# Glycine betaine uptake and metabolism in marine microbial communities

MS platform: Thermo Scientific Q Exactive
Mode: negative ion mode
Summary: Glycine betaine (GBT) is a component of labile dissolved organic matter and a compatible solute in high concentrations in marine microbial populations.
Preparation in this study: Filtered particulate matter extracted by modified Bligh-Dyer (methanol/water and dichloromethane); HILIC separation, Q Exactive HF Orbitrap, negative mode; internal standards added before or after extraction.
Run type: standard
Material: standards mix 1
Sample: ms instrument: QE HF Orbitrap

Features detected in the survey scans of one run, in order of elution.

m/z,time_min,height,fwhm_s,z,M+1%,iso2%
103.0025,15.38,1.4e5,17,-,-,-
119.0604,15.38,1.4e5,6,-,-,-
185.0826,15.38,1.4e5,14,-,-,-
161.0826,15.38,1.2e5,8,-,-,-
188.0573,15.38,8.6e4,6,-,-,-
145.0511,15.39,8.3e5,8,-,-,-
90.0086,15.39,5.4e5,6,-,-,-
157.0512,15.39,4.9e5,9,-,-,-
173.0461,15.39,2.9e5,7,-,-,-
198.0781,15.39,2.8e5,8,-,-,-
216.0887,15.39,2.0e5,7,-,-,-
184.0623,15.39,1.7e5,5,-,-,-
228.0889,15.39,1.7e5,8,-,-,-
210.0783,15.39,1.5e5,8,-,-,-
135.0554,15.39,1.5e5,11,-,-,-
155.0356,15.39,1.2e5,5,-,-,-
227.8724,15.43,1.8e5,11,-,-,-
114.9350,15.44,1.4e5,30,-,-,-
141.0005,15.44,1.3e5,8,-,-,-
157.0114,15.49,1.1e5,5,-,-,-
61.0013,15.50,7.6e5,16,-,-,-
61.0044,15.50,3.1e5,8,-,-,-
61.0359,15.50,2.8e5,35,-,-,-
61.0092,15.50,1.6e5,34,-,-,-
61.0054,15.54,1.8e5,5,-,-,-
92.0494,15.54,1.8e5,67,-,-,-
209.0089,15.55,5.8e5,11,-,-,-
133.0133,15.55,1.2e5,12,-,-,-
60.9667,15.58,8.4e5,15,-,-,-
165.0186,15.58,3.4e5,9,-,-,-
61.0270,15.58,2.8e5,36,-,-,-
205.1593,15.58,1.5e5,74,-,-,-
560.8766,15.58,8.6e4,14,-,-,-
133.9841,15.61,1.3e5,7,-,-,-
265.9105,15.61,1.2e5,16,-,-,-
115.0390,15.63,1.3e5,50,-,-,-
131.0354,15.68,6.1e5,9,-,-,-
118.0400,15.68,4.8e5,8,-,-,-
93.0082,15.68,2.1e5,6,-,-,-
61.9982,15.68,1.8e5,9,-,-,-
